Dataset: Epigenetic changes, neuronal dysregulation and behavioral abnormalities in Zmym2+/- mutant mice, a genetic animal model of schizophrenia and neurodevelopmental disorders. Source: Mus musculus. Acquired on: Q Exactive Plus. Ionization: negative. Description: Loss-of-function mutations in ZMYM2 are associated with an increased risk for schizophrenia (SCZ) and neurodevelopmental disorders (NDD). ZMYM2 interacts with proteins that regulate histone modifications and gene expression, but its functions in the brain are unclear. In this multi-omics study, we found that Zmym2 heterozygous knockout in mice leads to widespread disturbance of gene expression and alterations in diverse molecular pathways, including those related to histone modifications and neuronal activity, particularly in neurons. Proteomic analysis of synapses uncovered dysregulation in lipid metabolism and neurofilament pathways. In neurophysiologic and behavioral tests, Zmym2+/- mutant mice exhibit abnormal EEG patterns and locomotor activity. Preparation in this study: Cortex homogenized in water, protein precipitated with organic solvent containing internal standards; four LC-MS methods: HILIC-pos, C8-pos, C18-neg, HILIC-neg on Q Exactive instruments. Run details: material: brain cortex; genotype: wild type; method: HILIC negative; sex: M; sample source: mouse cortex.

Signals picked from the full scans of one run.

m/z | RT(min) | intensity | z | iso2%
247.041 | 3.83 | 5.6e5 | - | -
162.839 | 3.83 | 5.3e5 | - | -
115.021 | 3.83 | 3.6e5 | - | -
154.062 | 3.83 | 3.3e5 | - | -
242.177 | 3.83 | 3.1e5 | - | -
166.999 | 3.83 | 2.8e5 | - | -
223.017 | 3.83 | 2.8e5 | - | -
96.922 | 3.83 | 2.5e5 | - | -
146.983 | 3.83 | 2.1e5 | - | -
583.285 | 3.83 | 2.1e5 | - | -
74.940 | 3.83 | 1.9e5 | - | -
584.279 | 3.83 | 1.8e5 | - | -
317.059 | 3.83 | 1.7e5 | - | -
203.104 | 3.83 | 1.7e5 | - | -
241.005 | 3.83 | 1.6e5 | - | -
584.245 | 3.83 | 1.4e5 | - | -
178.051 | 3.83 | 1.4e5 | - | -
229.083 | 3.83 | 1.3e5 | - | -
245.031 | 3.83 | 1.2e5 | - | -
466.312 | 3.83 | 1.2e5 | - | -
155.002 | 3.83 | 1.2e5 | - | -
223.040 | 3.83 | 1.1e5 | - | -
116.035 | 3.84 | 3.6e5 | - | -
325.019 | 3.84 | 2.4e5 | - | -
305.069 | 3.84 | 2.3e5 | - | -
142.999 | 3.84 | 1.9e5 | - | -
249.038 | 3.84 | 1.9e5 | - | -
132.993 | 3.84 | 1.6e5 | - | -
531.323 | 3.84 | 2.3e5 | 1 | -
327.016 | 3.84 | 1.7e5 | - | -
131.046 | 3.85 | 8.2e5 | - | -
145.051 | 3.85 | 6.0e5 | - | -
582.282 | 3.85 | 5.4e5 | - | -
128.030 | 3.85 | 3.9e5 | - | -
293.176 | 3.85 | 3.1e5 | - | -
350.110 | 3.85 | 2.9e5 | - | -
344.147 | 3.85 | 2.1e5 | - | -
144.870 | 3.85 | 1.9e5 | - | -
546.304 | 3.85 | 1.6e5 | - | -
339.035 | 3.85 | 1.3e5 | - | -
266.071 | 3.85 | 1.1e5 | - | -
526.286 | 3.85 | 5.6e5 | 1 | 34
461.268 | 3.85 | 2.5e5 | 1 | 43
208.845 | 3.85 | 1.3e5 | - | -
174.017 | 3.85 | 3.5e5 | - | -
464.303 | 3.85 | 3.4e5 | 1 | -
526.352 | 3.85 | 3.0e5 | - | -
218.113 | 3.85 | 3.0e5 | - | -
110.985 | 3.85 | 2.3e5 | - | -
593.343 | 3.85 | 1.4e5 | - | -
296.081 | 3.85 | 1.4e5 | - | -
168.836 | 3.85 | 1.3e5 | - | -
444.242 | 3.85 | 1.3e5 | - | -
132.868 | 3.85 | 1.2e5 | - | -
210.843 | 3.85 | 1.2e5 | - | -
413.086 | 3.85 | 1.1e5 | - | -
129.019 | 3.86 | 1.3e6 | - | -
134.895 | 3.86 | 9.7e5 | - | -
336.083 | 3.86 | 6.0e5 | 1 | -
231.099 | 3.86 | 5.8e5 | 1 | -
278.071 | 3.86 | 4.9e5 | - | -
487.284 | 3.86 | 4.5e5 | 1 | 45
254.080 | 3.86 | 3.3e5 | - | -
227.023 | 3.86 | 2.9e5 | - | -
504.304 | 3.86 | 1.9e5 | - | -
135.895 | 3.86 | 1.4e5 | - | -
332.058 | 3.86 | 1.4e5 | - | -
108.902 | 3.86 | 1.2e5 | - | -
94.925 | 3.86 | 1.1e6 | - | -
100.040 | 3.86 | 4.2e5 | - | -
136.892 | 3.86 | 2.9e5 | - | -
529.293 | 3.86 | 1.1e5 | - | -
127.895 | 3.87 | 3.6e5 | - | -
146.867 | 3.87 | 1.8e5 | - | -
260.060 | 3.87 | 1.7e5 | - | -
201.802 | 3.87 | 1.6e5 | - | -
513.299 | 3.87 | 1.2e5 | - | -
221.111 | 3.87 | 1.1e5 | - | -
72.046 | 3.87 | 3.5e5 | - | -
190.044 | 3.87 | 2.2e5 | - | -
361.174 | 3.87 | 1.3e5 | - | -
71.050 | 3.87 | 1.2e5 | - | -
154.881 | 3.87 | 1.1e5 | - | -
219.101 | 3.88 | 2.6e5 | - | -
256.077 | 3.88 | 1.4e5 | - | -
193.816 | 3.88 | 1.4e5 | - | -
218.414 | 3.88 | 1.4e5 | - | -
343.993 | 3.88 | 1.3e5 | - | -
613.367 | 3.88 | 1.3e5 | - | -
113.036 | 3.88 | 1.3e6 | - | -
114.020 | 3.88 | 1.0e6 | - | -
322.078 | 3.88 | 6.2e5 | - | -
331.025 | 3.88 | 4.2e5 | - | -
292.086 | 3.88 | 3.3e5 | - | -
95.025 | 3.88 | 2.5e5 | - | -
409.002 | 3.88 | 2.4e5 | - | -
217.792 | 3.88 | 2.3e5 | - | -
400.055 | 3.88 | 2.1e5 | - | -
204.088 | 3.88 | 5.5e5 | - | -
503.279 | 3.88 | 2.3e5 | - | -
212.024 | 3.88 | 1.6e5 | - | -
96.922 | 3.88 | 1.6e5 | - | -
268.801 | 3.88 | 1.5e5 | - | -
321.081 | 3.88 | 1.4e5 | - | -
390.086 | 3.88 | 1.1e5 | - | -
345.142 | 3.88 | 1.1e5 | - | -
94.925 | 3.89 | 8.1e5 | - | -
152.884 | 3.89 | 2.2e5 | - | -
325.982 | 3.89 | 1.6e5 | - | -
268.086 | 3.89 | 1.4e5 | - | -
124.999 | 3.90 | 1.1e6 | 1 | -
97.988 | 3.90 | 3.2e5 | - | -
288.909 | 3.90 | 2.8e5 | - | -
143.035 | 3.90 | 2.5e5 | - | -
150.887 | 3.90 | 2.1e5 | - | -
203.068 | 3.90 | 1.8e5 | - | -
266.804 | 3.90 | 1.1e5 | - | -
286.912 | 3.91 | 6.2e5 | - | -
310.903 | 3.91 | 4.9e5 | - | -
233.924 | 3.91 | 4.8e5 | 1 | -
73.029 | 3.91 | 4.8e5 | - | -
292.892 | 3.91 | 4.3e5 | - | -
234.922 | 3.91 | 3.5e5 | - | -
246.941 | 3.91 | 3.0e5 | - | -
119.947 | 3.91 | 2.4e5 | - | -
201.989 | 3.91 | 1.7e5 | - | -
287.912 | 3.91 | 1.3e5 | - | -
227.202 | 3.91 | 1.2e5 | - | -
123.992 | 3.91 | 1.1e6 | - | -
268.902 | 3.91 | 1.6e5 | - | -
370.869 | 3.91 | 1.6e5 | - | -
311.902 | 3.91 | 1.2e5 | - | -
83.014 | 3.92 | 3.8e5 | - | -
229.008 | 3.92 | 4.3e5 | - | -
187.991 | 3.92 | 2.6e5 | - | -
108.996 | 3.92 | 1.5e5 | - | -
121.030 | 3.92 | 1.2e5 | - | -
75.009 | 3.92 | 1.2e5 | - | -
185.994 | 3.92 | 9.7e5 | - | -
99.009 | 3.92 | 6.5e5 | - | -
210.039 | 3.92 | 2.9e5 | - | -
300.040 | 3.92 | 2.7e5 | - | -
302.001 | 3.92 | 2.3e5 | - | -
150.017 | 3.92 | 2.0e5 | - | -
302.055 | 3.92 | 1.3e5 | - | -
208.985 | 3.92 | 1.2e5 | - | -
140.018 | 3.93 | 3.4e5 | - | -
147.030 | 3.93 | 2.5e5 | - | -
361.968 | 3.93 | 1.5e5 | - | -
279.060 | 3.93 | 9.8e5 | 1 | -
213.013 | 3.94 | 7.9e5 | - | -
73.030 | 3.94 | 6.4e5 | 1 | -
183.024 | 3.94 | 6.1e5 | - | -
101.024 | 3.94 | 5.0e5 | - | -
94.981 | 3.94 | 4.9e5 | - | -
111.009 | 3.94 | 3.3e5 | - | -
282.071 | 3.94 | 2.2e5 | - | -
275.032 | 3.94 | 1.3e5 | - | -
216.024 | 3.94 | 1.1e5 | - | -
103.040 | 3.94 | 6.3e5 | - | -
296.087 | 3.95 | 1.5e5 | - | -
104.035 | 3.95 | 1.3e6 | - | -
143.083 | 3.95 | 1.4e5 | - | -
125.072 | 3.95 | 2.6e5 | - | -
169.062 | 3.95 | 2.5e5 | - | -
130.023 | 3.96 | 6.7e5 | - | -
76.970 | 3.96 | 6.8e5 | - | -
149.046 | 3.96 | 5.3e5 | - | -
152.996 | 3.96 | 3.9e5 | - | -
272.050 | 3.96 | 2.1e5 | - | -
143.083 | 3.96 | 1.7e5 | - | -
131.024 | 3.96 | 1.5e5 | - | -
156.067 | 3.96 | 1.4e5 | - | -
185.013 | 3.97 | 3.6e5 | - | -
75.009 | 3.97 | 1.2e5 | - | -
130.023 | 3.98 | 6.5e5 | - | -
97.988 | 3.98 | 5.0e5 | - | -
192.023 | 3.98 | 1.8e5 | - | -
183.987 | 3.98 | 3.0e5 | - | -
213.997 | 3.98 | 2.4e5 | - | -
98.025 | 3.99 | 2.6e5 | - | -
307.115 | 3.99 | 2.5e5 | - | -
412.310 | 3.99 | 1.1e5 | - | -
253.131 | 3.99 | 2.3e5 | 1 | -
106.981 | 3.99 | 1.5e5 | - | -
119.035 | 3.99 | 1.0e6 | - | -
217.083 | 3.99 | 9.6e5 | 1 | -
101.024 | 3.99 | 6.5e5 | 1 | -
158.912 | 3.99 | 5.7e5 | - | -
160.912 | 3.99 | 5.1e5 | - | -
116.035 | 3.99 | 4.8e5 | 1 | -
231.024 | 3.99 | 1.6e5 | - | -
215.052 | 3.99 | 1.2e5 | - | -
365.136 | 4.00 | 2.5e5 | - | -
411.306 | 4.00 | 3.9e5 | - | -
101.024 | 4.01 | 5.3e5 | - | -
72.009 | 4.01 | 2.9e5 | - | -
130.087 | 4.01 | 2.5e5 | - | -
75.009 | 4.01 | 2.1e5 | - | -
127.999 | 4.02 | 1.2e5 | - | -
